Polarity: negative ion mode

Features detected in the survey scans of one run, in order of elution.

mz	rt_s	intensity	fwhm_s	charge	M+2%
476.195	944	1.1e1	3	-	-
1001.285	945	1.3e1	3	-	-
1002.271	945	1.0e1	4	-	-
114.937	945	4.1e1	6	-	-
961.598	946	2.0e1	5	-	-
375.718	946	1.1e1	5	-	-
272.798	946	2.9e1	5	-	-
647.549	946	1.5e1	4	-	-
183.861	947	1.8e1	5	-	-
316.904	947	1.8e1	5	-	-
681.519	947	1.6e1	4	-	-
217.857	947	1.3e1	5	-	-
406.270	947	4.4e1	4	-	-
234.826	947	2.9e1	3	-	-
310.742	947	1.4e1	3	-	-
222.843	947	1.1e1	4	-	-
960.600	948	3.9e1	10	-	-
300.883	948	7.3e0	4	-	-
696.550	949	1.1e1	4	-	-
234.821	949	2.5e1	4	-	-
102.936	950	2.5e1	10	-	-
306.750	950	1.4e1	4	-	-
913.592	950	1.6e1	3	-	-
316.784	950	1.3e1	8	-	-
485.288	951	4.0e1	7	-	-
646.545	951	2.4e1	5	-	-
118.932	951	2.2e1	5	-	-
255.233	951	1.7e1	5	-	-
183.857	951	1.5e1	5	-	-
176.860	951	1.3e1	6	-	-
283.787	952	2.5e1	8	-	-
384.709	952	1.1e1	6	-	-
406.276	952	3.6e1	9	-	-
390.899	952	1.2e1	4	-	-
914.606	952	1.1e1	4	-	-
202.863	953	1.4e1	4	-	-
271.790	953	7.1e0	4	-	-
299.784	954	2.4e1	2	-	-
174.869	954	2.2e1	4	-	-
407.260	954	1.5e1	6	-	-
926.233	954	1.9e1	8	-	-
637.166	954	1.5e1	5	-	-
172.860	955	9.4e0	5	-	-
228.866	955	9.1e0	4	-	-
645.529	956	3.2e1	22	-	-
272.795	956	2.3e1	5	-	-
451.339	956	1.8e1	5	-	-
370.789	956	8.1e0	5	-	-
453.344	956	3.5e1	6	-	-
283.790	956	2.0e1	6	-	-
213.866	956	1.6e1	7	-	-
210.820	956	1.4e1	6	-	-
135.900	956	1.2e1	8	-	-
284.794	956	1.1e1	8	-	-
198.863	957	1.9e1	6	-	-
341.725	957	1.2e1	7	-	-
142.944	957	1.0e1	4	-	-
487.637	957	8.0e0	4	-	-
274.796	958	2.1e1	6	-	-
141.926	958	1.1e1	5	-	-
669.530	958	8.9e0	5	-	-
485.296	959	3.2e1	5	-	-
174.969	959	1.2e1	5	-	-
120.902	959	7.1e0	6	-	-
925.200	959	2.3e1	3	-	-
637.167	959	1.3e1	6	-	-
694.579	959	1.1e1	4	-	-
299.784	960	1.7e1	3	-	-
102.933	960	2.5e1	6	-	-
499.361	960	2.4e1	7	-	-
481.329	960	2.1e1	3	-	-
202.863	961	1.8e1	4	-	-
376.710	961	1.4e1	3	-	-
325.191	961	2.4e1	4	-	-
174.865	961	1.7e1	8	-	-
263.168	961	1.6e1	8	-	-
126.932	961	8.1e0	4	-	-
114.938	962	2.7e1	4	-	-
627.429	962	1.8e1	4	-	-
411.379	962	1.4e1	6	-	-
228.864	962	6.1e0	4	-	-
645.544	962	3.6e1	4	-	-
421.226	962	5.5e0	3	-	-
316.905	964	2.1e1	3	-	-
390.914	964	1.5e1	8	-	-
183.856	964	1.5e1	7	-	-
407.277	964	1.3e1	5	-	-
406.268	964	3.7e1	5	-	-
208.827	964	1.2e1	5	-	-
308.750	965	2.2e1	7	-	-
410.281	965	1.1e1	4	-	-
726.436	965	9.3e0	3	-	-
424.382	965	2.1e1	4	-	-
263.164	965	2.0e1	7	-	-
135.895	965	1.2e1	7	-	-
667.527	965	1.0e1	3	-	-
213.862	965	9.1e0	3	-	-
406.274	966	3.6e1	7	-	-
655.505	966	2.6e1	4	-	-
451.327	966	2.0e1	5	-	-
299.780	966	1.7e1	4	-	-
355.162	966	1.2e1	6	-	-
425.394	966	8.1e0	3	-	-
201.861	966	4.4e1	9	-	-
485.290	966	4.3e1	4	-	-
144.924	966	4.2e1	22	-	-
216.856	966	3.9e1	8	-	-
102.938	966	1.8e1	6	-	-
169.880	966	1.1e1	5	-	-
123.903	966	1.0e1	13	-	-
469.779	967	8.0e0	4	-	-
807.620	967	5.1e0	3	-	-
217.848	967	1.0e1	3	-	-
647.537	967	9.4e0	4	-	-
272.795	968	1.5e1	9	-	-
925.239	968	2.5e1	8	-	-
339.206	968	1.4e1	10	-	-
145.928	968	1.0e1	7	-	-
409.288	968	9.5e0	5	-	-
293.181	969	3.8e1	6	-	-
681.516	969	2.6e1	9	-	-
694.549	969	1.2e1	3	-	-
174.970	969	1.2e1	4	-	-
645.537	970	4.5e1	14	-	-
125.933	970	3.1e1	4	-	-
197.808	971	8.1e0	6	-	-
713.194	971	2.8e1	9	-	-
395.257	971	1.1e1	3	-	-
408.685	972	8.1e0	4	-	-
714.554	973	3.1e1	4	-	-
583.397	973	7.1e0	4	-	-
184.863	974	3.1e1	4	-	-
218.829	974	2.4e1	14	-	-
949.565	974	7.1e0	5	-	-
263.168	974	2.1e1	6	-	-
299.778	974	1.3e1	3	-	-
145.932	974	1.2e1	5	-	-
208.835	974	1.1e1	7	-	-
123.901	974	1.0e1	4	-	-
283.787	975	1.5e1	8	-	-
686.491	975	1.4e1	5	-	-
102.938	976	2.8e1	13	-	-
202.864	976	1.7e1	6	-	-
136.894	976	4.5e1	39	-	-
234.824	976	3.5e1	4	-	-
467.328	976	2.9e1	5	-	-
238.828	976	7.1e0	5	-	-
114.938	977	3.0e1	13	-	-
574.446	977	2.8e1	4	-	-
465.346	977	2.0e1	3	-	-
184.866	978	3.5e1	5	-	-
743.452	978	1.9e1	4	-	-
845.603	978	1.3e1	5	-	-
174.869	978	1.2e1	7	-	-
805.624	978	7.3e0	4	-	-
741.437	979	3.6e1	7	-	-
667.514	979	1.5e1	5	-	-
775.415	979	5.1e0	5	-	-
236.817	980	2.1e1	4	-	-
132.871	980	1.0e1	7	-	-
386.827	980	6.1e0	3	-	-
681.513	980	3.6e1	3	-	-
485.288	980	2.9e1	7	-	-
236.821	980	2.3e1	4	-	-
694.530	980	1.3e1	5	-	-
118.901	980	1.1e1	8	-	-
293.183	981	3.2e1	8	-	-
325.186	981	2.4e1	8	-	-
482.340	981	1.5e1	9	-	-
667.522	981	1.6e1	4	-	-
310.758	981	7.1e0	4	-	-
425.357	982	1.7e1	4	-	-
873.386	982	4.1e0	3	-	-
695.546	983	1.3e1	7	-	-
201.862	984	4.2e1	9	-	-
646.540	984	3.9e1	15	-	-
202.860	984	1.7e1	13	-	-
745.491	984	1.2e1	5	-	-
627.464	984	1.1e1	4	-	-
407.265	985	1.3e1	4	-	-
709.550	985	1.1e1	3	-	-
310.754	985	7.1e0	5	-	-
424.331	986	2.4e1	4	-	-
114.934	986	2.3e1	5	-	-
135.897	986	1.5e1	4	-	-
102.936	986	1.4e1	4	-	-
682.521	986	1.8e1	5	-	-
469.783	986	1.3e1	5	-	-
723.556	986	1.2e1	9	-	-
693.542	987	4.3e1	5	-	-
118.934	987	1.1e1	3	-	-
308.749	987	1.0e1	5	-	-
738.575	987	7.1e0	6	-	-
406.282	987	2.9e1	7	-	-
197.859	987	1.5e1	3	-	-
113.989	987	6.0e0	3	-	-
425.371	988	1.5e1	2	-	-
646.533	988	3.3e1	3	-	-
714.155	988	1.2e1	4	-	-
465.334	989	2.3e1	5	-	-
694.548	989	1.4e1	4	-	-
505.187	989	8.7e0	6	-	-
925.243	989	2.5e1	8	-	-
712.509	989	2.3e1	9	-	-
184.864	990	3.2e1	10	-	-
114.938	990	1.9e1	4	-	-
700.518	990	1.6e1	5	-	-
681.514	990	3.8e1	5	-	-
293.180	990	3.3e1	5	-	-
102.931	990	1.7e1	3	-	-
390.908	990	1.4e1	6	-	-
145.924	990	9.1e0	5	-	-
201.861	991	4.4e1	4	-	-
711.498	991	3.5e1	9	-	-
647.541	991	2.0e1	4	-	-
411.384	991	2.3e1	3	-	-
133.003	991	5.9e0	6	-	-
263.169	992	2.5e1	3	-	-
118.931	992	1.2e1	6	-	-
719.548	992	1.1e1	6	-	-
482.323	992	8.1e0	4	-	-
639.436	992	6.1e0	3	-	-
481.325	992	1.8e1	7	-	-
714.537	992	1.0e1	6	-	-
123.901	992	1.0e1	4	-	-
118.901	993	1.1e1	8	-	-
697.515	993	1.8e1	5	-	-
510.335	993	1.3e1	4	-	-
390.920	994	1.7e1	6	-	-
751.522	994	7.0e0	3	-	-
669.476	994	3.1e1	4	-	-
169.882	994	8.1e0	3	-	-
201.856	995	3.8e1	4	-	-
293.178	995	2.4e1	9	-	-
218.824	995	2.3e1	8	-	-
339.213	995	1.1e1	4	-	-
727.491	995	7.1e0	6	-	-
682.522	995	2.1e1	3	-	-
407.267	996	1.1e1	5	-	-
132.991	996	7.1e0	7	-	-
628.439	996	7.1e0	5	-	-
925.229	997	3.2e1	5	1	-
685.501	997	2.7e1	4	-	-
465.334	998	2.7e1	9	-	-
699.476	998	1.3e1	6	-	-
102.931	998	1.1e1	8	-	-
926.244	998	2.4e1	5	-	-
647.556	998	1.2e1	5	-	-
125.901	998	1.1e1	5	-	-
646.539	999	4.3e1	10	-	-
481.337	999	2.4e1	9	-	-
714.200	1000	1.2e1	4	-	-
425.101	1000	1.2e1	3	-	-
695.549	1001	1.7e1	4	-	-
114.933	1001	1.5e1	10	-	-
745.452	1001	9.1e0	5	-	-
234.824	1002	3.4e1	3	-	-
123.905	1002	9.1e0	5	-	-
235.817	1002	9.1e0	3	-	-
597.424	1002	5.7e0	3	-	-
647.532	1002	2.1e1	6	-	-
705.497	1002	1.4e1	4	-	-
219.832	1002	9.1e0	4	-	-
572.427	1003	3.3e1	8	-	-
694.533	1003	1.9e1	4	-	-
749.460	1003	1.4e1	3	-	-
123.902	1003	1.0e1	3	-	-
720.597	1003	8.1e0	4	-	-
518.978	1004	8.1e0	7	-	-
925.226	1005	3.3e1	6	-	-
118.901	1005	1.2e1	11	-	-
765.443	1005	1.2e1	2	-	-
114.938	1006	1.8e1	6	-	-
453.326	1006	1.5e1	7	-	-
684.511	1007	2.8e1	6	-	-
277.156	1007	1.1e1	5	-	-
466.337	1007	1.0e1	5	-	-
265.142	1007	7.5e0	6	-	-
915.605	1007	3.9e1	4	1	-
145.925	1007	1.1e1	4	-	-
391.899	1008	5.1e0	3	-	-
234.821	1008	3.9e1	15	-	-
218.825	1008	2.1e1	6	-	-
293.176	1009	2.2e1	4	-	-
919.644	1009	1.1e1	4	-	-
125.905	1009	7.1e0	3	-	-
573.429	1010	2.1e1	8	-	-
406.276	1010	3.9e1	8	-	-
572.440	1010	3.8e1	4	-	-
713.186	1010	3.3e1	9	-	-
1001.286	1010	1.4e1	4	-	-
557.371	1010	1.4e1	3	-	-
423.327	1010	1.3e1	4	-	-
465.332	1011	3.8e1	4	-	-
695.553	1011	2.2e1	5	-	-
682.520	1011	2.2e1	12	-	-
218.830	1011	1.8e1	4	-	-
123.904	1011	1.4e1	6	-	-
751.521	1011	1.0e1	6	-	-
925.221	1011	3.2e1	9	-	-
523.349	1011	1.4e1	5	-	-
395.267	1011	1.3e1	6	-	-
283.273	1011	1.1e1	3	-	-
265.147	1011	6.1e0	6	-	-
383.199	1012	1.9e1	3	-	-
721.561	1012	1.1e1	4	-	-
639.486	1012	2.4e1	7	-	-
700.528	1012	9.1e0	2	-	-
125.928	1013	1.7e1	7	-	-
537.377	1013	8.7e0	5	-	-
726.524	1013	5.1e0	4	-	-
339.202	1013	1.6e1	6	-	-
135.901	1013	1.5e1	7	-	-
743.470	1013	7.1e0	5	-	-
495.309	1014	2.1e1	4	-	-
368.973	1014	1.2e1	4	-	-
256.106	1014	7.1e0	3	-	-
145.930	1014	7.3e0	6	-	-
473.284	1015	6.1e0	4	-	-
961.663	1015	6.1e0	4	-	-
696.563	1016	9.1e0	9	-	-
139.942	1016	7.3e0	7	-	-
518.974	1016	7.1e0	6	-	-
125.901	1016	8.1e0	4	-	-
713.184	1017	2.9e1	7	-	-
577.446	1017	2.6e1	4	-	-
198.863	1017	2.0e1	7	-	-
132.994	1017	8.1e0	4	-	-
684.515	1017	2.4e1	5	-	-
669.496	1017	2.0e1	7	-	-
182.988	1017	1.5e1	6	-	-
409.275	1017	1.0e1	8	-	-
518.974	1017	7.1e0	6	-	-
694.539	1018	1.7e1	6	-	-
425.106	1018	1.1e1	4	-	-
929.670	1018	5.1e0	4	-	-
481.338	1019	2.8e1	4	-	-
597.445	1019	6.1e0	2	-	-
406.270	1020	3.7e1	9	-	-
713.508	1020	2.4e1	7	-	-
791.492	1020	1.5e1	6	-	-
763.588	1020	1.5e1	2	-	-
518.974	1020	7.1e0	6	-	-
695.533	1021	3.0e1	4	-	-
571.392	1021	2.1e1	4	-	-
132.870	1021	1.9e1	6	-	-
316.906	1022	1.9e1	7	-	-
541.429	1022	2.6e1	5	-	-
670.510	1022	1.0e1	5	-	-
468.337	1023	3.7e1	4	-	-
123.906	1023	1.7e1	6	-	-
714.184	1023	1.6e1	10	-	-
953.659	1023	1.2e1	6	-	-
668.504	1023	1.1e1	4	-	-
197.813	1023	8.7e0	3	-	-
425.112	1023	8.1e0	5	-	-
695.548	1023	2.9e1	4	-	-
325.185	1023	1.9e1	4	-	-
102.934	1023	1.2e1	3	-	-
1001.238	1023	1.2e1	6	-	-
197.851	1023	1.1e1	3	-	-
178.846	1023	1.0e1	9	-	-
572.433	1024	3.0e1	7	-	-
132.931	1024	7.2e0	4	-	-
236.821	1024	2.1e1	6	-	-
407.259	1025	1.3e1	4	-	-
395.257	1025	8.1e0	4	-	-
118.933	1025	1.1e1	7	-	-
613.443	1025	9.6e0	3	-	-
137.896	1025	9.1e0	3	-	-
1198.954	1025	4.1e0	3	-	-
925.236	1026	3.4e1	5	1	-
685.517	1026	1.3e1	6	-	-
654.499	1026	1.1e1	3	-	-
647.535	1026	3.2e1	17	-	-
390.913	1026	2.3e1	3	-	-
197.862	1026	1.2e1	6	-	-
132.994	1026	6.1e0	3	-	-
593.480	1026	5.5e0	4	-	-
145.926	1027	1.3e1	8	-	-
643.486	1027	6.1e0	3	-	-
125.929	1027	2.0e1	15	-	-
317.900	1027	1.0e1	3	-	-
198.862	1028	2.6e1	3	-	-
184.865	1028	2.4e1	5	-	-
118.901	1028	2.0e1	9	-	-
222.848	1028	1.7e1	3	-	-
637.157	1028	1.3e1	6	-	-
330.894	1028	1.3e1	7	-	-
573.455	1028	1.2e1	5	-	-
184.861	1028	1.6e1	3	-	-
339.210	1029	9.1e0	4	-	-
706.498	1029	7.1e0	4	-	-
807.658	1029	6.1e0	4	-	-
571.379	1029	3.3e1	3	-	-
751.482	1029	9.8e0	5	-	-
135.897	1030	3.3e1	22	-	-
763.569	1030	1.6e1	6	-	-
293.185	1030	1.6e1	4	-	-
915.650	1030	1.5e1	4	-	-
